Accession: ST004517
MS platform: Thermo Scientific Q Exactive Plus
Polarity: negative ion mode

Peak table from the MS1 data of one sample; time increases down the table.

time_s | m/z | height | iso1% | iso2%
965 | 99.9259 | 2.4e5 | 6 | -
965 | 98.9393 | 1.1e5 | - | -
966 | 591.3910 | 4.0e5 | 36 | 8
966 | 383.1901 | 2.6e5 | - | -
966 | 231.9320 | 1.8e5 | - | -
966 | 106.0412 | 6.9e5 | 6 | -
966 | 116.9210 | 4.2e5 | - | -
966 | 116.9286 | 2.7e5 | - | -
966 | 113.9263 | 1.7e5 | - | -
967 | 183.9346 | 4.6e5 | 3 | 3
968 | 639.5326 | 1.7e5 | - | -
968 | 84.9908 | 9.3e4 | - | -
968 | 124.0017 | 1.8e5 | - | -
970 | 355.2861 | 5.9e5 | 23 | 3
972 | 106.0411 | 1.0e6 | - | -
974 | 144.9236 | 8.2e5 | - | -
974 | 106.0412 | 1.0e6 | - | -
976 | 131.0364 | 1.1e5 | - | -
976 | 90.0098 | 1.0e5 | - | -
977 | 144.9236 | 8.4e5 | - | -
977 | 485.2831 | 2.7e5 | 30 | -
977 | 116.9210 | 1.8e5 | - | -
977 | 510.3806 | 1.2e5 | 35 | 6
977 | 101.9338 | 1.1e5 | - | -
980 | 116.9211 | 1.6e5 | - | -
980 | 106.0411 | 8.2e5 | - | -
981 | 196.0366 | 1.5e5 | - | -
982 | 101.9338 | 1.1e5 | - | -
983 | 145.0522 | 1.1e5 | - | -
983 | 131.0365 | 8.9e4 | - | -
983 | 84.9908 | 1.1e5 | - | -
984 | 144.9236 | 8.2e5 | - | -
984 | 99.9259 | 1.3e5 | - | -
986 | 116.9209 | 1.8e5 | - | -
987 | 100.9337 | 1.0e6 | - | -
987 | 144.9236 | 8.2e5 | - | -
987 | 106.0411 | 8.1e5 | 10 | -
987 | 639.5323 | 2.9e5 | 42 | 10
987 | 600.5216 | 1.8e5 | 38 | 9
988 | 84.9908 | 1.3e5 | - | -
991 | 100.9336 | 1.0e6 | - | -
991 | 90.0098 | 1.4e5 | - | -
991 | 131.0365 | 1.3e5 | - | -
991 | 145.0519 | 9.3e4 | 7 | -
993 | 116.9209 | 1.9e5 | - | -
993 | 101.9338 | 1.2e5 | - | -
994 | 99.9259 | 1.5e5 | - | -
995 | 106.0411 | 6.8e5 | 5 | -
996 | 169.0256 | 4.4e5 | - | -
996 | 443.2479 | 2.3e5 | 28 | 9
996 | 528.2645 | 1.2e5 | 39 | 12
996 | 489.2535 | 1.2e5 | 39 | 12
996 | 145.9238 | 1.0e5 | - | -
997 | 101.9338 | 1.2e5 | - | -
997 | 145.0520 | 9.9e4 | - | -
997 | 83.0252 | 9.9e4 | - | -
999 | 106.0411 | 7.3e5 | - | -
999 | 144.9236 | 9.2e5 | - | -
999 | 169.0256 | 4.3e5 | - | -
1001 | 196.0366 | 1.9e5 | - | -
1001 | 90.0098 | 1.0e5 | - | -
1002 | 131.0364 | 1.1e5 | 6 | -
1002 | 113.9263 | 9.6e4 | - | -
1002 | 116.9209 | 2.1e5 | - | -
1003 | 145.0519 | 1.2e5 | 8 | -
1004 | 106.0411 | 6.9e5 | 12 | -
1004 | 101.9338 | 1.5e5 | - | -
1004 | 145.9238 | 1.2e5 | - | -
1005 | 607.4222 | 1.4e5 | 37 | 7
1006 | 113.9263 | 9.7e4 | - | -
1007 | 144.9235 | 1.1e6 | - | -
1007 | 106.0410 | 9.1e5 | - | -
1007 | 90.0097 | 1.1e5 | - | -
1008 | 169.0256 | 4.2e5 | - | -
1010 | 169.0255 | 4.0e5 | - | -
1011 | 465.3950 | 3.9e5 | 33 | 5
1012 | 131.0363 | 1.0e5 | - | -
1012 | 144.9235 | 1.1e6 | - | -
1013 | 113.9262 | 1.0e5 | - | -
1013 | 90.0097 | 1.0e5 | - | -
1014 | 439.3794 | 3.5e5 | 29 | 4
1017 | 90.0097 | 9.7e4 | - | -
1017 | 145.0519 | 9.0e4 | - | -
1020 | 113.9262 | 1.0e5 | - | -
1021 | 84.0091 | 9.9e5 | - | -
1021 | 124.0016 | 7.8e5 | - | -
1022 | 84.9907 | 3.5e5 | - | -
1022 | 90.0098 | 2.8e5 | - | -
1022 | 131.0363 | 1.8e5 | - | -
1022 | 116.0255 | 1.5e5 | - | -
1022 | 141.0208 | 1.0e5 | - | -
1022 | 130.0411 | 1.0e5 | - | -
1025 | 106.0411 | 8.8e5 | - | -
1025 | 84.0089 | 8.6e5 | - | -
1026 | 113.9262 | 1.2e5 | - | -
1027 | 84.9907 | 4.0e5 | - | -
1027 | 355.3220 | 1.0e5 | 28 | -
1027 | 84.9908 | 4.0e5 | - | -
1027 | 116.9285 | 2.6e5 | - | -
1027 | 99.9258 | 2.2e5 | - | -
1027 | 298.0059 | 1.8e5 | 10 | 2
1028 | 84.0091 | 1.0e6 | - | -
1028 | 124.0016 | 8.0e5 | 3 | -
1028 | 191.0076 | 4.0e5 | - | -
1028 | 106.0411 | 6.3e5 | 6 | -
1028 | 653.5476 | 2.2e5 | 44 | 10
1029 | 151.9966 | 1.1e5 | - | -
1030 | 84.9907 | 4.1e5 | - | -
1030 | 152.9782 | 1.0e5 | - | -
1035 | 99.9258 | 2.3e5 | - | -
1035 | 113.9262 | 1.5e5 | - | -
1035 | 131.0363 | 1.1e5 | 7 | -
1035 | 90.0097 | 9.6e4 | - | -
1036 | 196.0364 | 1.7e5 | - | -
1037 | 113.9262 | 1.5e5 | - | -
1038 | 98.9392 | 9.2e4 | - | -
1038 | 660.4481 | 2.5e5 | 41 | 11
1038 | 621.4370 | 5.6e5 | 38 | 10
1039 | 84.0090 | 9.0e5 | 3 | -
1040 | 84.0091 | 8.8e5 | - | -
1040 | 84.9907 | 4.1e5 | - | -
1041 | 106.0411 | 7.7e5 | - | -
1042 | 124.0016 | 9.4e5 | - | -
1045 | 84.9907 | 6.2e5 | - | -
1045 | 151.9965 | 1.4e5 | - | -
1045 | 196.0364 | 1.2e5 | 8 | -
1045 | 80.0118 | 1.1e5 | 3 | -
1045 | 106.0410 | 4.7e5 | - | -
1045 | 90.0097 | 9.6e4 | - | -
1045 | 131.0361 | 8.9e4 | - | -
1048 | 614.5363 | 4.2e5 | 41 | 8
1048 | 84.0078 | 1.4e5 | - | -
1048 | 1008.9571 | 1.0e5 | 70 | 22
1049 | 106.0411 | 8.5e5 | - | -
1049 | 90.0098 | 1.8e5 | - | -
1049 | 131.0364 | 1.4e5 | - | -
1049 | 116.0254 | 1.0e5 | - | -
1052 | 84.0078 | 1.1e5 | - | -
1054 | 84.9907 | 6.7e5 | - | -
1054 | 99.9258 | 2.4e5 | - | -
1055 | 106.0410 | 4.8e5 | 6 | -
1056 | 84.0090 | 9.1e5 | 3 | -
1057 | 113.9262 | 1.5e5 | - | -
1057 | 98.9391 | 9.3e4 | - | -
1059 | 106.0410 | 9.7e5 | - | -
1059 | 90.0097 | 1.0e5 | - | -
1059 | 98.9391 | 9.7e4 | - | -
1059 | 439.3791 | 6.1e5 | 31 | 5
1059 | 99.9258 | 2.6e5 | 5 | 1
1061 | 113.9262 | 1.7e5 | - | -
1061 | 169.0255 | 2.7e5 | - | -
1061 | 106.0409 | 2.4e5 | - | -
1062 | 116.9285 | 3.4e5 | - | -
1062 | 98.9392 | 9.8e4 | - | -
1062 | 84.0091 | 9.3e5 | - | -
1062 | 151.9965 | 2.2e5 | - | -
1062 | 90.0098 | 1.9e5 | - | -
1062 | 196.0364 | 1.8e5 | 7 | -
1062 | 131.0364 | 1.7e5 | - | -
1062 | 145.0518 | 1.7e5 | - | -
1062 | 130.0411 | 1.2e5 | - | -
1062 | 116.0254 | 9.2e4 | - | -
1064 | 99.9258 | 3.0e5 | - | -
1064 | 557.4574 | 1.0e5 | 40 | 9
1065 | 84.0091 | 9.4e5 | 3 | -
1066 | 84.9907 | 6.6e5 | - | -
1066 | 151.9965 | 2.2e5 | - | -
1066 | 113.9262 | 1.7e5 | - | -
1068 | 84.0089 | 7.1e5 | - | -
1068 | 116.9284 | 3.3e5 | - | -
1069 | 106.0410 | 4.1e5 | - | -
1069 | 151.9965 | 2.2e5 | - | -
1069 | 98.9391 | 1.1e5 | - | -
1070 | 84.9907 | 6.6e5 | - | -
1071 | 84.0091 | 9.0e5 | - | -
1072 | 196.0364 | 1.6e5 | - | -
1073 | 84.0091 | 9.1e5 | - | -
1074 | 116.9284 | 3.4e5 | - | -
1074 | 151.9964 | 2.4e5 | - | -
1074 | 106.0410 | 6.2e5 | - | -
1078 | 106.0410 | 8.0e5 | 5 | -
1078 | 90.0097 | 9.0e4 | - | -
1079 | 191.0075 | 7.1e5 | 7 | -
1079 | 298.0057 | 3.2e5 | 9 | -
1079 | 142.9676 | 2.5e5 | 5 | 45
1079 | 405.0040 | 1.3e5 | 15 | -
1079 | 212.9894 | 1.1e5 | 9 | -
1079 | 145.9835 | 9.6e4 | - | -
1079 | 173.9784 | 3.4e5 | - | -
1079 | 258.9949 | 2.4e5 | 6 | -
1079 | 365.9931 | 2.2e5 | 12 | -
1080 | 84.9907 | 1.1e6 | 1 | -
1080 | 151.9965 | 5.1e5 | 4 | -
1080 | 287.9714 | 4.8e5 | 6 | -
1080 | 152.9781 | 4.0e5 | - | -
1080 | 326.9823 | 3.6e5 | 9 | 2
1080 | 219.9840 | 3.2e5 | - | -
1080 | 394.9695 | 2.5e5 | 9 | -
1080 | 220.9657 | 1.9e5 | - | -
1080 | 462.9571 | 1.5e5 | 9 | -
1080 | 433.9805 | 1.4e5 | 10 | -
1080 | 241.9659 | 1.3e5 | - | -
1080 | 501.9679 | 9.4e4 | 9 | -
1080 | 139.9445 | 5.1e5 | - | -
1080 | 184.9344 | 1.9e5 | - | -
1080 | 251.9219 | 1.7e5 | - | -
1080 | 212.9372 | 1.3e5 | - | -
1080 | 181.9400 | 1.1e5 | - | -
1081 | 98.9391 | 1.1e6 | - | -
1081 | 101.9808 | 1.0e6 | - | -
1081 | 197.9632 | 9.8e5 | - | -
1081 | 141.9237 | 6.5e5 | - | -
1081 | 229.9010 | 6.1e5 | - | -
1081 | 102.9320 | 5.8e5 | - | -
1081 | 113.9261 | 4.7e5 | - | -
1081 | 168.9866 | 4.7e5 | - | -
1081 | 142.9289 | 4.2e5 | - | -
1081 | 212.9110 | 4.1e5 | - | -
1081 | 135.9709 | 4.0e5 | - | -
1081 | 93.0094 | 3.9e5 | - | -
1081 | 280.8982 | 3.3e5 | - | -
1081 | 98.9490 | 2.9e5 | - | -
1081 | 312.8361 | 2.9e5 | - | -
1081 | 117.9191 | 2.8e5 | - | -
1081 | 110.9757 | 2.6e5 | - | -
1081 | 225.0129 | 2.5e5 | - | -
1081 | 248.9732 | 2.1e5 | - | -
1081 | 109.9339 | 2.0e5 | - | -
1081 | 125.9288 | 1.9e5 | - | -
1081 | 118.0046 | 1.8e5 | - | -
1081 | 132.9232 | 1.7e5 | - | -
1081 | 121.0043 | 1.6e5 | - | -
1081 | 199.0072 | 1.5e5 | - | -
1081 | 105.9604 | 9.9e4 | - | -
1081 | 200.8588 | 9.3e4 | - | -
1082 | 479.3199 | 1.1e6 | 28 | -
1082 | 293.1794 | 1.1e6 | 13 | -
1082 | 311.1689 | 8.9e5 | 18 | -
1082 | 497.2944 | 7.5e5 | 34 | -
1082 | 119.9470 | 6.7e5 | - | -
1082 | 536.3055 | 6.0e5 | 29 | -
1082 | 135.8948 | 5.0e5 | - | -
1082 | 96.9600 | 4.7e5 | - | -
1082 | 491.3203 | 3.9e5 | 45 | -
1082 | 112.9897 | 3.4e5 | - | -
1082 | 495.2789 | 3.3e5 | 41 | -
1082 | 309.1743 | 2.9e5 | - | -
1082 | 513.2897 | 2.5e5 | 22 | -
1082 | 112.9889 | 2.5e5 | - | -
1082 | 132.9002 | 2.4e5 | - | -
1082 | 337.2056 | 2.1e5 | - | -
1082 | 552.3000 | 2.1e5 | 31 | -
1082 | 321.2106 | 1.9e5 | - | -
1082 | 121.9440 | 1.8e5 | - | -
1082 | 493.2642 | 1.8e5 | - | -
1082 | 137.8918 | 1.7e5 | - | -
1082 | 538.3216 | 1.7e5 | 28 | -
1082 | 550.2832 | 1.6e5 | - | -
1082 | 511.2737 | 1.6e5 | - | -
1082 | 256.9974 | 1.5e5 | - | -
1082 | 529.2848 | 1.3e5 | - | -
1082 | 112.9804 | 1.3e5 | - | -
1082 | 495.3152 | 1.2e5 | - | -
1082 | 96.9583 | 1.2e5 | - | -
1082 | 113.0247 | 1.2e5 | - | -
1082 | 505.3359 | 1.2e5 | - | -
1082 | 353.2005 | 1.1e5 | - | -
1082 | 124.9968 | 1.1e5 | - | -
1082 | 527.3050 | 1.1e5 | - | -
1082 | 588.4302 | 1.0e5 | - | -
1082 | 477.3041 | 9.5e4 | - | -
1082 | 760.5407 | 9.3e4 | - | -
1082 | 904.6711 | 9.2e4 | - | -
1082 | 287.0080 | 9.1e4 | - | -
1083 | 104.9538 | 8.6e5 | - | -
1083 | 300.1403 | 8.1e5 | - | -
1083 | 187.9420 | 7.0e5 | - | -
1083 | 493.2938 | 6.2e5 | 30 | -
1083 | 281.1325 | 4.8e5 | - | -
1083 | 170.9443 | 4.0e5 | - | -
1083 | 509.2916 | 3.5e5 | 27 | -
1083 | 297.1531 | 3.5e5 | - | -
1083 | 232.9313 | 3.0e5 | - | -
1083 | 345.9302 | 2.8e5 | - | -
1083 | 364.8777 | 2.4e5 | - | -
1083 | 535.3091 | 2.0e5 | - | -
1083 | 221.9031 | 1.7e5 | - | -
1083 | 738.5075 | 1.7e5 | 54 | -
1083 | 119.9075 | 1.4e5 | - | -
1083 | 906.6884 | 1.4e5 | - | -
1083 | 714.5083 | 1.3e5 | - | -
1083 | 572.3029 | 1.3e5 | - | -
1083 | 522.3258 | 1.3e5 | - | -
1083 | 433.3452 | 1.3e5 | - | -
1083 | 270.9428 | 1.2e5 | - | -
1083 | 762.5576 | 1.1e5 | - | -
1083 | 499.3109 | 1.1e5 | - | -
1083 | 892.6696 | 1.1e5 | - | -
1083 | 172.9413 | 1.0e5 | - | -
1083 | 554.3160 | 9.9e4 | - | -
1083 | 1034.8057 | 9.8e4 | - | -
1083 | 289.8905 | 9.6e4 | - | -
1083 | 357.8781 | 8.9e4 | - | -
1084 | 533.2921 | 1.1e6 | 25 | -
1084 | 238.9319 | 9.9e5 | - | -
1084 | 374.9066 | 9.3e5 | - | -
1084 | 367.9065 | 7.5e5 | - | -
1084 | 442.8941 | 7.0e5 | - | -
1084 | 355.9590 | 6.8e5 | - | -
1084 | 810.5741 | 5.4e5 | 41 | 15
1084 | 423.9465 | 5.2e5 | - | -
1084 | 435.8933 | 4.9e5 | - | -
1084 | 601.2796 | 4.6e5 | 33 | -
1084 | 796.5581 | 4.5e5 | 47 | -
1084 | 308.9163 | 4.2e5 | - | -
1084 | 491.9337 | 4.0e5 | - | -
1084 | 333.9381 | 3.7e5 | - | -
1084 | 114.9898 | 3.3e5 | - | -
1084 | 401.9255 | 3.2e5 | - | -
1084 | 669.2662 | 2.7e5 | - | -
1084 | 627.9085 | 2.3e5 | - | -
1084 | 469.9133 | 2.1e5 | - | -
1084 | 265.9507 | 2.0e5 | - | -
1084 | 129.9364 | 2.0e5 | - | -
1084 | 599.3206 | 1.9e5 | 38 | -
1084 | 108.0066 | 1.9e5 | - | -
1084 | 782.5422 | 1.7e5 | 37 | -
1084 | 137.0357 | 1.7e5 | - | -
1084 | 824.5897 | 1.6e5 | 48 | -
1084 | 229.9373 | 1.6e5 | - | -
1084 | 547.2711 | 1.5e5 | - | -
1084 | 549.2874 | 1.3e5 | - | -
1084 | 112.9909 | 1.3e5 | - | -
1084 | 1020.7883 | 1.3e5 | - | -
1084 | 561.2805 | 1.0e5 | - | -
1084 | 112.9460 | 9.8e4 | - | -
1084 | 407.1876 | 9.7e4 | - | -
1084 | 333.1357 | 8.9e4 | - | -
1084 | 155.8743 | 6.7e5 | - | -
1084 | 136.8632 | 4.8e5 | - | -
1084 | 173.9263 | 4.8e5 | - | -
1084 | 362.8756 | 3.7e5 | - | -
1084 | 157.8722 | 3.3e5 | - | -
1084 | 258.9161 | 2.8e5 | - | -
1084 | 483.2731 | 1.0e5 | - | -
1084 | 614.5367 | 9.0e4 | - | -
1085 | 146.9234 | 8.5e5 | - | -
1085 | 90.9336 | 2.3e5 | - | -
1085 | 145.9418 | 1.8e5 | - | -
1085 | 338.8591 | 1.2e5 | - | -
1085 | 342.8551 | 1.1e5 | - | -
1085 | 621.4374 | 1.1e5 | 41 | -
1086 | 126.8810 | 4.7e5 | - | -
1086 | 170.8710 | 4.0e5 | - | -
1086 | 128.8781 | 3.1e5 | - | -
1086 | 172.8679 | 2.9e5 | - | -
1086 | 180.8998 | 2.7e5 | - | -
1086 | 390.8704 | 2.5e5 | 28 | -
1086 | 136.9098 | 1.1e5 | - | -
1086 | 170.8334 | 1.1e5 | - | -
1086 | 340.8597 | 1.1e5 | - | -
1087 | 244.8508 | 5.4e5 | - | -
1087 | 92.9281 | 4.2e5 | - | -
1087 | 158.8468 | 3.0e5 | - | -
1087 | 136.8946 | 2.2e5 | - | -
1087 | 161.8500 | 2.2e5 | - | -
1087 | 221.9030 | 1.9e5 | - | -
1087 | 161.8426 | 1.8e5 | - | -
1087 | 163.8975 | 1.7e5 | - | -
1087 | 153.8687 | 1.3e5 | - | -
1087 | 182.9002 | 1.3e5 | - | -
1087 | 169.8341 | 9.8e4 | - | -
1087 | 167.8369 | 9.7e4 | - | -
1087 | 289.8905 | 8.8e4 | - | -
1088 | 215.8686 | 7.7e5 | - | -
1088 | 209.8340 | 6.8e5 | - | -
1088 | 125.8732 | 6.2e5 | - | -
1088 | 246.8479 | 4.9e5 | - | -
1088 | 217.8657 | 4.9e5 | - | -
1088 | 127.8703 | 3.3e5 | - | -
1088 | 255.8224 | 2.4e5 | - | -
1088 | 257.8195 | 2.4e5 | - | -
1088 | 163.8470 | 2.0e5 | - | -
1088 | 203.8445 | 1.3e5 | - | -
1088 | 270.2077 | 9.6e4 | 17 | -
1089 | 254.8797 | 1.9e5 | - | -
1089 | 165.8917 | 1.4e5 | - | -
1089 | 256.8767 | 1.3e5 | - | -
1089 | 167.8890 | 9.4e4 | - | -
1089 | 187.8611 | 4.7e5 | 3 | 60
1089 | 168.9868 | 1.8e5 | - | -
1090 | 146.9660 | 9.7e5 | - | -
1090 | 101.9809 | 3.1e5 | - | -
1090 | 129.9758 | 2.6e5 | - | -
1091 | 197.9633 | 1.5e5 | - | -
1093 | 114.9341 | 1.6e5 | - | -
1093 | 225.8975 | 2.6e5 | - | -
1093 | 197.8899 | 1.3e5 | - | -
1093 | 264.9084 | 1.0e5 | - | -
1094 | 206.9728 | 3.4e5 | 6 | -
